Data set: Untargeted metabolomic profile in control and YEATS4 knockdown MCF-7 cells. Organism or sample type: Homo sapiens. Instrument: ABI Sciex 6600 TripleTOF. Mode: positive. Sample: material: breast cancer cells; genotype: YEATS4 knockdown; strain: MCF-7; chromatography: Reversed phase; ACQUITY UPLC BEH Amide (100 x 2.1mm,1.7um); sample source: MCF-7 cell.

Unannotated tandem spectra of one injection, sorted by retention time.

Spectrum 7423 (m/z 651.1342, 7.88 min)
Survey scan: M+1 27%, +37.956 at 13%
low [0-4%] | 72.0818 / 77.1049 / 101.0743 / 129.0737 / 137.0948 / 184.0826 / 203.8447 / 216.1420 / 226.1289 / 231.1097 / 241.8260 / 245.8551 / 294.0477 / 298.1539 / 301.1511 / 315.1455 / 316.1293 / 321.2977 / 334.3300 / 338.2990 / 344.0410 / 378.0221 / 419.0458 / 422.1499 / 576.1006
mid [4-15%] | 522.0827 / 633.1307
top [50-100%] | 651.1288

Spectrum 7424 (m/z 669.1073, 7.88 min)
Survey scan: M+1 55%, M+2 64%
mid [4-15%] | 49.0726 / 179.0305 / 205.1711 / 215.1823 / 233.1653 / 233.8052 / 234.9778 / 251.1543 / 285.2485 / 286.0727 / 288.0705
high [15-50%] | 60.0444 / 70.0665 / 184.0769 / 206.0598 / 231.0499 / 266.9454 / 274.1133 / 320.9728 / 330.0396 / 362.0057 / 364.0193 / 437.0252 / 465.0540
top [50-100%] | 395.9859 / 540.0599 / 594.0726 / 651.1324

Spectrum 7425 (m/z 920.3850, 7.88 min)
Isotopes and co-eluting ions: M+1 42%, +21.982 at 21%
mid [4-15%] | 190.0817 / 204.0975 / 232.8778 / 264.7297 / 268.1017 / 278.8523 / 298.1127 / 309.1418 / 327.1863 / 331.9214 / 339.1345 / 362.0004 / 411.0008 / 437.0311 / 449.0764 / 478.8506 / 546.2207 / 589.7918 / 600.0203 / 733.1209 / 758.3226 / 902.3927
high [15-50%] | 357.1555 / 366.1622 / 393.1692 / 528.2082 / 669.1029
top [50-100%] | 920.3730

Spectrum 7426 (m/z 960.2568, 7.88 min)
high [15-50%] | 252.0170 / 254.9010 / 255.3208 / 280.3304 / 287.9345 / 300.8024 / 317.9660 / 321.1994 / 328.1556 / 356.1921 / 357.1476 / 495.0415 / 528.2243 / 541.2952 / 541.7858 / 613.1730 / 615.1792 / 622.9067 / 636.1472 / 660.6812 / 749.4014 / 764.0884 / 806.7673 / 958.2792 / 958.4140
top [50-100%] | 920.4114 / 958.5358 / 960.2466

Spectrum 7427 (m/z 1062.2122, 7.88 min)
high [15-50%] | 62.9772 / 75.0554 / 86.0999 / 184.0788 / 205.0946 / 233.0666 / 285.8636 / 293.2481 / 307.9174 / 553.1301 / 567.7755 / 573.4826 / 578.1871 / 750.1595 / 958.2966 / 958.4140 / 960.0375 / 960.1464 / 960.2727 / 960.6560 / 960.7692 / 960.8999 / 1040.0903 / 1053.8231
top [50-100%] | 635.1799 / 960.3990 / 960.5297 / 1062.2161

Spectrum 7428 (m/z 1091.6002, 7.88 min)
low [0-4%] | 81.9355 / 184.0750 / 267.9406 / 439.8797 / 533.2946 / 614.1896 / 625.6913 / 635.1409 / 828.1311 / 958.1573 / 958.4097 / 960.1595 / 960.2770 / 960.6516 / 1053.8323 / 1059.5702 / 1062.1152 / 1062.2206 / 1088.3359 / 1088.4751 / 1089.2124 / 1089.4722
mid [4-15%] | 958.5272 / 960.3947 / 960.5297 / 1062.5321 / 1088.6744
top [50-100%] | 1091.6024

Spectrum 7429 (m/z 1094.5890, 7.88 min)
mid [4-15%] | 1090.9524 / 1091.4631 / 1092.3223
high [15-50%] | 1091.6071 / 1091.7371 / 1092.0389 / 1092.1689
top [50-100%] | 1091.8810

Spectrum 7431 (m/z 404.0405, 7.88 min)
mid [4-15%] | 46.9230 / 52.0716 / 70.0642 / 74.9253 / 102.9125 / 104.8865 / 113.9609 / 146.0433 / 151.8298 / 177.0095 / 184.0810 / 202.2430 / 204.0838 / 206.0662 / 214.8262 / 216.0040 / 249.8358 / 250.1091 / 253.9398 / 264.1588 / 264.9039 / 268.1067 / 280.0110 / 281.0655 / 287.9922 / 328.8439
high [15-50%] | 97.0269
top [50-100%] | 112.0546

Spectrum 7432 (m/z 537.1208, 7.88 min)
low [0-4%] | 76.0425 / 114.0435 / 142.0894
mid [4-15%] | 112.0531 / 130.0529 / 137.0720 / 148.0714 / 159.0677 / 175.0572 / 231.0588 / 252.0978 / 281.0679 / 282.0630 / 293.1067 / 306.0859 / 335.0994 / 438.1667 / 464.1551 / 491.1757 / 504.1329 / 509.0230 / 517.1342
high [15-50%] | 177.0394 / 410.0362 / 428.0501 / 437.1700 / 508.0247
top [50-100%] | 136.0653

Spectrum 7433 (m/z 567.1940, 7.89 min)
low [0-4%] | 170.0489 / 181.0561 / 201.0874 / 215.0508 / 253.1029 / 278.1094
mid [4-15%] | 104.1093 / 121.9890 / 130.0561 / 131.0533 / 162.0272 / 177.0450 / 233.0670 / 242.0865 / 260.1041 / 290.0948 / 293.1115 / 335.1019 / 363.1196 / 428.0501 / 438.1049 / 492.1199 / 549.1751 / 549.9790
high [15-50%] | 136.0669 / 437.1670
top [50-100%] | 179.0553 / 308.1005

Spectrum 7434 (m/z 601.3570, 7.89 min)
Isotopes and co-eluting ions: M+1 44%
mid [4-15%] | 70.0666 / 195.1217
high [15-50%] | 213.1281 / 310.1959 / 504.2906
top [50-100%] | 407.2492 / 601.3577

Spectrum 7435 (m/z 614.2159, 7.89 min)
low [0-4%] | 199.0757 / 421.1060 / 422.1073 / 551.1497
mid [4-15%] | 130.0529 / 177.0412 / 209.0120 / 211.0283 / 232.0532 / 235.0278 / 289.0808 / 407.2407 / 467.1271 / 601.3542
high [15-50%] | 231.0503 / 409.1004 / 410.1073 / 484.1401 / 539.1500 / 596.1787
top [50-100%] | 355.0875 / 356.0919 / 485.1425

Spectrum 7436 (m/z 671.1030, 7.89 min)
mid [4-15%] | 70.0654 / 76.0658 / 188.9387 / 199.0717 / 209.0140 / 211.0181 / 231.0588 / 232.0490 / 235.0364 / 236.0242 / 263.0362 / 268.9450 / 289.0760 / 308.1005 / 366.0284 / 397.9971 / 409.1061 / 413.0011 / 538.1454
high [15-50%] | 410.1045 / 484.1339 / 596.1856
top [50-100%] | 355.0902 / 356.0919 / 485.1332 / 539.1566 / 614.1837 / 671.0940

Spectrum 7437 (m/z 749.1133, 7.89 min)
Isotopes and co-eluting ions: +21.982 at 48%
mid [4-15%] | 374.2097 / 397.9915 / 522.0868 / 604.6362 / 650.3843 / 706.1523
top [50-100%] | 651.1335

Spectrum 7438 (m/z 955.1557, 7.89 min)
mid [4-15%] | 72.0807 / 652.0375 / 676.3761 / 706.1523 / 756.4288 / 761.4270 / 761.7645 / 804.4630 / 851.8087
high [15-50%] | 675.7074 / 676.0399 / 709.3976 / 731.7415 / 732.0723 / 737.7451 / 738.0696 / 756.0848 / 785.7785 / 804.1083 / 827.8009 / 828.1284 / 851.4766
top [50-100%] | 708.7390 / 709.0682 / 755.4164 / 755.7525 / 785.1050 / 785.4437

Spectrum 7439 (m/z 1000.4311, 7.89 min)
mid [4-15%] | 588.8512 / 669.9113 / 675.7074 / 676.0545 / 676.3834 / 708.7577 / 709.0870 / 732.4069 / 738.0811 / 756.0925 / 785.1168 / 785.4515 / 785.7864 / 804.4830 / 804.8099 / 827.7847 / 828.1163 / 851.4766 / 893.1472 / 955.1640 / 955.4160 / 955.7939 / 955.9069
high [15-50%] | 755.4164 / 755.7603 / 955.6592
top [50-100%] | 955.5289 / 1000.4294

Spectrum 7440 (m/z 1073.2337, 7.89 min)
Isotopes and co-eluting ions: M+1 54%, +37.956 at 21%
low [0-4%] | 326.8870 / 330.0887 / 335.0916 / 352.9615 / 464.1582 / 517.1309 / 548.2040 / 564.1823 / 571.1705 / 601.1613 / 628.1661 / 635.1455 / 638.2626 / 664.1982 / 955.1640 / 955.4160 / 955.6549 / 955.7809 / 1000.4116 / 1036.5010 / 1053.6196 / 1053.8295 / 1055.2488 / 1069.9406
mid [4-15%] | 566.2103 / 646.1798 / 944.2111
top [50-100%] | 1073.2391

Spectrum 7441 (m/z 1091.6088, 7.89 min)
low [0-4%] | 218.8471 / 272.3390 / 376.7368 / 423.8155 / 424.0643 / 446.8107 / 462.6848 / 671.6002 / 785.0971 / 899.6733 / 933.1797 / 944.1722 / 953.0239 / 953.5576 / 955.2813 / 955.4029 / 955.6679 / 955.7852 / 969.1223 / 981.6400 / 1054.0394 / 1073.0503 / 1088.4769 / 1088.6624
mid [4-15%] | 646.2012 / 955.5419
high [15-50%] | 1073.2252
top [50-100%] | 1091.6135

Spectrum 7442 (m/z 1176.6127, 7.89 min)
mid [4-15%] | 548.2797 / 867.6403 / 908.5854 / 1092.3380
high [15-50%] | 1091.6274 / 1092.1940 / 1176.6287
top [50-100%] | 1091.7435 / 1091.8875 / 1092.0361

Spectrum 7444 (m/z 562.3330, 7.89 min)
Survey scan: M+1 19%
mid [4-15%] | 70.0642 / 84.0842 / 88.0395 / 101.0745 / 102.0560 / 117.0907 / 120.0349 / 129.1170 / 132.0559 / 171.1190 / 173.9971 / 182.0844 / 195.1217 / 216.1238 / 223.1068 / 239.1544 / 240.1378 / 249.2674 / 251.1258 / 269.1248 / 280.1121 / 338.1626 / 341.1853 / 345.2286 / 462.7997 / 471.8073 / 498.3310
top [50-100%] | 562.3378

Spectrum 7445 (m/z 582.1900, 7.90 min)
high [15-50%] | 63.0722 / 67.9871 / 86.1000 / 99.0488 / 99.9769 / 118.0629 / 120.8647 / 130.0625 / 136.0636 / 146.0943 / 177.0338 / 178.0412 / 184.0753 / 189.0159 / 194.0651 / 209.0668 / 231.0481 / 243.0562 / 250.0868 / 257.0713 / 269.1225
top [50-100%] | 340.0726 / 355.0955 / 453.1426 / 462.7816 / 562.3445 / 565.1608 / 582.1961

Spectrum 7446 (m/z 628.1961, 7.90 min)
high [15-50%] | 86.0987 / 148.0662 / 177.0394 / 183.1517 / 187.1522 / 208.1149 / 213.0912 / 226.1293 / 243.1613 / 297.0876 / 309.1102 / 313.2006 / 325.1995 / 363.0955 / 425.3068 / 426.1361 / 436.2771 / 492.1479 / 523.3560 / 530.0064 / 540.8580 / 545.9688 / 546.3464 / 554.8511
top [50-100%] | 84.0816 / 129.1075 / 453.3102 / 555.1888

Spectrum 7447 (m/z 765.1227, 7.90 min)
mid [4-15%] | 209.8845 / 216.8723 / 239.1262 / 260.8889 / 271.1552 / 271.9449 / 284.1321 / 453.3072 / 454.2772 / 457.2564 / 472.2836
high [15-50%] | 44.0504 / 72.0819 / 84.0443 / 101.0717 / 129.1075 / 184.0772 / 201.0954 / 243.1548 / 258.1224 / 393.2116 / 599.3329 / 627.3070 / 638.3798 / 652.6945 / 667.1207 / 722.4496
top [50-100%] | 628.3810

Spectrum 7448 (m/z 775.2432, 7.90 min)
mid [4-15%] | 180.7896 / 184.0753 / 192.1804 / 222.0354 / 226.0701 / 321.0665 / 327.8227 / 348.0781 / 366.9700 / 367.2204 / 439.2293 / 446.6800 / 449.2559 / 466.2679
high [15-50%] | 70.0689 / 86.0961 / 274.1021 / 421.0858 / 424.1888 / 484.1525 / 550.1570 / 613.1776 / 646.1798 / 675.7111 / 691.1970 / 739.2346
top [50-100%] | 757.2252 / 775.2443

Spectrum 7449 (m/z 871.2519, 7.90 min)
high [15-50%] | 70.0689 / 74.0616 / 84.0481 / 146.0705 / 184.0791 / 217.1125 / 231.0204 / 355.1802 / 472.4333 / 610.3828 / 702.2700 / 702.4413 / 702.7617 / 728.3847 / 729.6369 / 775.2522 / 800.6847 / 842.7233 / 842.9191 / 862.3125
top [50-100%] | 72.0843 / 86.0987 / 174.0638 / 842.3153 / 842.5234 / 843.1272 / 843.3149 / 862.1351

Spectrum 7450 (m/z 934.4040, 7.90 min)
low [0-4%] | 168.9365 / 186.0387 / 198.8873 / 223.0690 / 226.0870 / 228.1075 / 292.1090 / 428.0559 / 435.8340 / 436.8086 / 514.5455 / 525.2385 / 526.6243 / 645.2762 / 648.5684 / 649.6605 / 667.2659 / 681.4000
mid [4-15%] | 204.1019 / 366.1574 / 407.2095 / 528.2123 / 613.1915 / 772.3436 / 842.5070 / 842.9069 / 843.1313
top [50-100%] | 934.4122

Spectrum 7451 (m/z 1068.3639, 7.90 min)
mid [4-15%] | 151.0619 / 204.0999 / 205.1936 / 215.7562 / 227.7998 / 231.2917 / 245.8048 / 299.0943 / 310.1884 / 343.0881 / 505.5602 / 528.2123 / 533.2046 / 574.4532 / 578.2016 / 591.2818 / 613.1949 / 667.6289 / 690.8239 / 710.2551 / 728.1875 / 772.3475 / 896.8218 / 898.7714 / 1037.1708
high [15-50%] | 184.0772 / 934.4166
top [50-100%] | 1068.3551

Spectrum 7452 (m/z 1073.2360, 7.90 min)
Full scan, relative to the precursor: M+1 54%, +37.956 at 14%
low [0-4%] | 54.8978 / 229.8747 / 274.0975 / 280.2062 / 286.1992 / 345.1268 / 361.0016 / 419.1271 / 437.1817 / 453.4748 / 464.1400 / 545.1514 / 548.1843 / 566.2271 / 601.1819 / 635.1703 / 664.2018 / 944.2068 / 1036.8448 / 1053.6425 / 1053.8295 / 1054.0531 / 1054.2128 / 1055.2351 / 1068.3782 / 1069.9130
mid [4-15%] | 646.2012
top [50-100%] | 1073.2437

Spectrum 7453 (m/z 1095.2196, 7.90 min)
mid [4-15%] | 70.0689 / 184.0848 / 185.9908 / 199.1113 / 204.0858 / 231.1015 / 239.1740 / 250.0868 / 330.0657 / 339.3033 / 340.2773 / 464.1430 / 465.0973 / 468.3003 / 508.0026 / 566.2170 / 646.2012 / 710.7083 / 711.4766 / 834.1694 / 855.1713 / 856.8407 / 1053.8250 / 1054.2493 / 1073.7318 / 1077.2299
high [15-50%] | 1054.0394
top [50-100%] | 1073.2345

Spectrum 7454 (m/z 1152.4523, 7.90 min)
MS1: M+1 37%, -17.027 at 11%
low [0-4%] | 163.0646 / 613.2228
mid [4-15%] | 1095.3220 / 1152.4625
high [15-50%] | 973.3794 / 1095.1779 / 1135.4363
top [50-100%] | 325.1285 / 487.1846 / 649.2522 / 811.3016

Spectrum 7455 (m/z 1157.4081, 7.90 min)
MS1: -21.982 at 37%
low [0-4%] | 199.1907 / 211.8805 / 218.0163 / 229.0147 / 243.9860 / 272.9145 / 277.2452 / 324.0980 / 324.3029 / 332.8777 / 334.8833 / 377.4409 / 385.1660 / 389.9218 / 396.8624 / 613.2019 / 618.9401 / 630.1790 / 650.2480 / 1095.3359 / 1152.4720
mid [4-15%] | 325.1234 / 811.2977 / 973.3663 / 1135.4458
high [15-50%] | 487.1970 / 649.2522
top [50-100%] | 1157.4105

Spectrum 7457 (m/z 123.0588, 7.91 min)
mid [4-15%] | 42.0359 / 96.0520
high [15-50%] | 53.0415 / 78.0345 / 123.0576
top [50-100%] | 80.0524

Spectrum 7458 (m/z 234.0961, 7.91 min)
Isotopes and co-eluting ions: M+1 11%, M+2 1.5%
low [0-4%] | 83.0397
mid [4-15%] | 56.0512 / 80.0511 / 84.0467
top [50-100%] | 123.0591

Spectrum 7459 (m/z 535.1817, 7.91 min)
mid [4-15%] | 56.0512 / 78.0370 / 80.0561 / 83.0371 / 84.0467 / 106.0323 / 184.0751 / 328.1406 / 355.0898 / 484.1459 / 507.2485
high [15-50%] | 327.1383
top [50-100%] | 123.0591

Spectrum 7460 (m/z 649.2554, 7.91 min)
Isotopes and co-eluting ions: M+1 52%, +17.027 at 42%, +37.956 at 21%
high [15-50%] | 43.9330 / 58.0339 / 145.0530 / 153.1573 / 163.0663 / 184.0828 / 185.0833 / 186.0826 / 227.7656 / 231.1697 / 235.7542 / 237.1026 / 241.0793 / 244.1044 / 259.0940 / 314.0540 / 328.1355 / 336.3144 / 354.1874 / 355.1428 / 362.1264 / 370.1371 / 388.1529 / 484.1799 / 517.2136
top [50-100%] | 327.1459 / 502.1937 / 649.2516

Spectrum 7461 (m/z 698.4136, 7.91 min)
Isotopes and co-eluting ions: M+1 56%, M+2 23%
mid [4-15%] | 51.9996 / 72.0830 / 120.0902 / 127.9061 / 206.7828 / 213.1259 / 223.0100 / 239.2411 / 244.1022 / 245.1022 / 257.1296 / 258.1131 / 263.9781 / 325.1155 / 338.7492 / 343.1894 / 385.7616 / 416.4409 / 428.0439 / 430.3848 / 468.4884
high [15-50%] | 259.1007 / 310.1981 / 407.2403 / 601.3710 / 624.4515
top [50-100%] | 504.3028 / 698.4163

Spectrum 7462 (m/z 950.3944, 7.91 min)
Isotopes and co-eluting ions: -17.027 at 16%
mid [4-15%] | 160.1097 / 204.0937 / 213.0972 / 298.1153 / 310.1808 / 328.1304 / 332.1906 / 333.8217 / 365.9958 / 366.1732 / 387.1623 / 391.6550 / 405.1754 / 414.6646 / 415.5007 / 423.1933 / 450.0989 / 486.4709 / 504.3060 / 526.4465 / 621.3228 / 644.0981 / 652.3779 / 698.4274 / 744.1291 / 788.3524
high [15-50%] | 528.2054
top [50-100%] | 950.3957

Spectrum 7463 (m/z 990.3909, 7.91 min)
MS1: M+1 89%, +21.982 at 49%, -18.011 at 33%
mid [4-15%] | 120.0902 / 163.0681 / 181.0616 / 200.9557 / 234.1472 / 265.0089 / 289.0997 / 305.2109 / 327.3925 / 338.6897 / 341.2162 / 358.4106 / 372.1894 / 488.2270 / 488.4071 / 504.2208 / 509.1811 / 528.1957 / 536.7342 / 613.1805 / 737.3666 / 788.3524 / 973.3961
high [15-50%] | 649.2659 / 811.3289 / 950.4087
top [50-100%] | 325.1282 / 487.1811

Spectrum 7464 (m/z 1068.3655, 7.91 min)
mid [4-15%] | 184.0770 / 300.8685 / 307.9917 / 347.9965 / 359.9847 / 363.7676 / 398.1958 / 428.0526 / 451.5043 / 481.4347 / 485.0090 / 487.1996 / 520.7802 / 535.1172 / 565.1335 / 615.1832 / 648.0955 / 652.3169 / 687.7386 / 746.2775 / 750.7492 / 782.4642 / 789.4932 / 842.3227 / 843.9468
high [15-50%] | 325.1358 / 649.2659
top [50-100%] | 1068.3726

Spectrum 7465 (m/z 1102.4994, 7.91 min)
low [0-4%] | 106.8849 / 156.0791 / 165.0445 / 184.0770 / 185.1483 / 204.0917 / 206.0418 / 240.2726 / 244.2339 / 285.1727 / 391.3881 / 425.7732 / 466.6894 / 467.4487 / 576.2158 / 612.7664 / 613.1770 / 635.1733 / 637.1619 / 663.7449 / 709.3857 / 718.2094 / 809.0568 / 822.7374 / 872.4440
mid [4-15%] | 1068.3405 / 1068.6023
top [50-100%] | 1102.5049

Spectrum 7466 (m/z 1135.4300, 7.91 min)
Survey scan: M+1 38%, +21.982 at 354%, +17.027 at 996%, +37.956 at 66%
mid [4-15%] | 145.0564 / 151.0100 / 152.1433 / 159.0055 / 171.1060 / 183.8254 / 184.0923 / 204.0716 / 236.1514 / 252.0685 / 349.1221 / 350.2732 / 355.3362 / 364.2798 / 484.1428 / 490.7175 / 499.4543 / 556.3943 / 594.5219
high [15-50%] | 163.0699 / 341.2888 / 713.6368 / 811.3089 / 1102.5049 / 1112.9448
top [50-100%] | 325.1206 / 487.1873 / 649.2552

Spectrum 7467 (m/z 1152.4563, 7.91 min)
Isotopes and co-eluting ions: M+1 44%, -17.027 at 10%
low [0-4%] | 145.0547
mid [4-15%] | 163.0645 / 289.1068 / 613.2153 / 1152.4519
high [15-50%] | 973.3698 / 1135.4401
top [50-100%] | 325.1231 / 487.1841 / 649.2516 / 811.3049

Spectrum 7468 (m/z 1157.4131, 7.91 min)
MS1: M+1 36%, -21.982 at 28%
low [0-4%] | 85.0314 / 163.0699 / 469.1701 / 812.3100 / 815.2647 / 815.6299 / 816.7501 / 819.2019 / 835.2081 / 836.1384 / 867.9500 / 877.0369 / 896.8757 / 932.2089 / 935.3654 / 938.0623 / 946.3361 / 963.2764 / 973.3522 / 1075.5874 / 1152.4806 / 1153.8455
mid [4-15%] | 325.1333 / 487.1903 / 649.2444 / 811.3049 / 1135.4258
top [50-100%] | 1157.4094

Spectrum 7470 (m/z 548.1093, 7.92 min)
high [15-50%] | 44.0364 / 84.0480 / 89.8926 / 90.0339 / 92.0223 / 136.0701 / 159.8519 / 177.0373 / 184.0809 / 231.0137 / 237.9192 / 243.0077 / 259.1324 / 279.9943 / 293.1184 / 297.9625 / 312.0647 / 314.9737 / 330.0731 / 334.0323 / 335.0888 / 410.0557 / 437.1843 / 486.1455 / 500.1046 / 530.0125
top [50-100%] | 428.0526 / 450.0363

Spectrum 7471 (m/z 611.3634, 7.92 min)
mid [4-15%] | 173.1008 / 201.0892 / 212.1156 / 241.1055 / 312.1293 / 547.3023
high [15-50%] | 60.0467 / 84.0442 / 112.0426 / 184.0789 / 277.1303 / 329.1648 / 574.5706 / 575.3120 / 590.8781 / 606.8389 / 607.0813 / 607.3306
top [50-100%] | 101.0730 / 102.0559 / 129.0690 / 130.0560 / 240.1093 / 258.1154 / 318.1417 / 574.8132 / 575.0794 / 579.3303

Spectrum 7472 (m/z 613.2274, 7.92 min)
low [0-4%] | 211.0281 / 466.1309
mid [4-15%] | 177.0392 / 231.0522 / 235.0319 / 409.0972 / 538.1482 / 595.1732
top [50-100%] | 355.0872 / 484.1366

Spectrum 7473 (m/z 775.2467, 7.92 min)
low [0-4%] | 381.1136 / 520.1326
mid [4-15%] | 177.0392 / 211.0261 / 231.0501 / 235.0340 / 421.0999 / 466.1218 / 550.1499 / 757.2207 / 775.2358
high [15-50%] | 409.0915 / 538.1547 / 595.1835
top [50-100%] | 355.0898 / 484.1366 / 613.1805

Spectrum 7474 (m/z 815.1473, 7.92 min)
top [50-100%] | 70.0677 / 75.0457 / 185.0966 / 205.1209 / 240.1093 / 258.1154 / 318.1542 / 484.1459 / 550.1499 / 662.3806 / 705.4050 / 757.2168 / 775.2162 / 776.4102 / 776.7939 / 777.1074 / 809.1128 / 809.4566 / 809.7885 / 812.5824 / 812.9590

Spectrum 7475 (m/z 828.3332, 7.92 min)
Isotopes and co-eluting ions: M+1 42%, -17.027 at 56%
low [0-4%] | 75.9101 / 737.1910 / 776.7665 / 804.2391 / 809.1008
mid [4-15%] | 163.0663 / 487.1935 / 666.1005 / 814.8033 / 815.7944
high [15-50%] | 325.1206 / 815.4533
top [50-100%] | 815.1122

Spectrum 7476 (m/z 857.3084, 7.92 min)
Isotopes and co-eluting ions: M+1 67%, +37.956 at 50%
mid [4-15%] | 86.0961 / 144.1776 / 184.0789 / 227.0874 / 238.0839 / 242.0753 / 252.1779 / 259.1030 / 274.1531 / 277.1186 / 292.3562 / 325.1257 / 377.7328 / 383.6749 / 394.0980 / 406.1520 / 448.3028 / 466.1582 / 473.5118 / 483.4720 / 487.1655 / 502.5906 / 548.1180 / 563.1908 / 581.1618 / 815.0961
high [15-50%] | 839.2664
top [50-100%] | 857.3007

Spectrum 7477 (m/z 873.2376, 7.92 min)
high [15-50%] | 158.1825 / 159.0906 / 161.8410 / 167.8749 / 184.0751 / 203.0750 / 221.1336 / 229.9491 / 242.1060 / 259.7323 / 304.1316 / 307.2275 / 313.0337 / 320.9403 / 332.3827 / 357.2727 / 397.9014 / 458.6846 / 468.8840 / 550.1367 / 613.1909 / 622.6547 / 726.1896 / 815.1202 / 857.4777
top [50-100%] | 814.7913 / 855.2281 / 857.3337
